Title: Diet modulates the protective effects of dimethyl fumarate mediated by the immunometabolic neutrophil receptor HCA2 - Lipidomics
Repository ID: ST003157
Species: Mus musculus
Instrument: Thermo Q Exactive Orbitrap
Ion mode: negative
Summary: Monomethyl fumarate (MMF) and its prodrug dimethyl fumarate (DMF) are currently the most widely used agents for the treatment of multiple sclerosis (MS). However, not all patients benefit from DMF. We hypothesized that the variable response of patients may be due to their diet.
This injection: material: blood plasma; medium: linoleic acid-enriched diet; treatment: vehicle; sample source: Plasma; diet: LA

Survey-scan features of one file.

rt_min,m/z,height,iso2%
8.02,1019.510,7.6e5,-
8.02,1744.092,7.3e5,37
8.02,693.472,6.3e5,-
8.02,870.587,6.0e5,26
8.02,840.577,5.0e5,-
8.02,1063.690,4.3e5,-
8.02,1632.120,4.2e5,-
8.02,887.619,4.1e5,-
8.02,1109.695,4.0e5,-
8.02,933.625,3.9e5,-
8.02,1651.096,3.8e5,-
8.02,1812.081,3.5e5,56
8.02,1584.111,3.0e5,-
8.02,1700.110,2.9e5,-
8.02,816.531,2.9e5,-
8.02,1768.089,2.7e5,-
8.02,843.552,2.3e5,-
8.02,1869.054,2.2e5,-
8.02,2447.636,2.2e5,-
8.02,2584.620,1.8e5,-
8.02,1881.072,1.7e5,-
8.02,2625.579,1.6e5,-
8.02,1791.058,1.6e5,-
8.02,782.535,1.4e5,-
8.02,938.576,1.3e5,-
8.02,976.551,1.2e5,-
8.02,1006.564,1.1e5,-
8.02,2006.031,1.0e5,-
8.02,2668.567,1.0e5,-
8.02,2719.569,9.9e4,-
8.02,2574.582,9.8e4,-
8.02,1758.094,9.0e4,-
8.02,1979.022,8.5e4,-
8.02,2591.591,7.7e4,-
8.06,1030.524,8.8e5,19
8.06,762.505,8.2e5,-
8.06,1615.074,6.1e5,42
8.06,708.520,4.2e5,-
8.06,752.523,3.9e5,-
8.06,361.163,3.6e5,-
8.06,1087.498,3.2e5,-
8.06,1683.053,2.9e5,-
8.06,405.189,2.4e5,-
8.06,1720.080,1.9e5,-
8.06,1819.032,1.8e5,-
8.06,880.533,1.7e5,-
8.06,1937.039,1.2e5,-
8.06,2684.579,1.1e5,-
8.06,1949.062,1.0e5,-
8.06,1887.019,1.0e5,-
8.06,1156.488,9.8e4,-
8.06,1662.091,8.6e4,-
8.06,1125.560,7.4e4,-
8.13,684.543,7.1e5,-
8.13,969.494,6.6e5,-
8.13,730.549,5.9e5,-
8.13,782.499,4.5e5,-
8.13,719.488,4.3e5,-
8.13,1098.511,4.2e5,17
8.13,1037.482,4.2e5,-
8.13,968.563,3.1e5,-
8.13,1751.043,2.2e5,67
8.13,1166.498,2.1e5,-
8.13,1234.484,1.5e5,-
8.13,1589.061,1.2e5,-
8.13,509.458,1.1e5,-
8.13,1044.539,7.6e4,-
8.18,926.593,1.2e5,-
8.24,1474.843,7.4e5,37
8.24,928.527,2.6e5,-
8.24,906.549,1.5e5,-
8.24,734.533,1.4e5,-
8.30,728.525,9.9e5,-
8.30,1004.509,6.7e5,-
8.30,856.534,5.3e5,-
8.30,1072.495,3.5e5,-
8.30,845.520,3.2e5,-
8.30,1624.076,2.7e5,-
8.30,1140.483,2.3e5,-
8.30,1786.070,1.8e5,-
8.30,1013.557,1.5e5,-
8.30,1081.544,8.9e4,-
8.35,846.529,7.8e5,-
8.35,1221.782,6.4e5,-
8.35,738.509,3.3e5,-
8.35,559.474,2.1e5,-
8.35,882.549,1.7e5,-
8.35,1570.107,1.4e5,-
8.35,1810.068,1.4e5,-
8.35,1612.081,1.3e5,-
8.40,1792.094,8.3e5,70
8.40,1674.095,5.6e5,-
8.40,810.567,4.9e5,-
8.40,1054.524,4.8e5,-
8.40,1594.103,3.9e5,-
8.40,2598.638,3.4e5,-
8.40,1757.088,3.1e5,90
8.40,1701.118,2.9e5,-
8.40,1571.105,2.8e5,-
8.40,2481.650,2.7e5,-
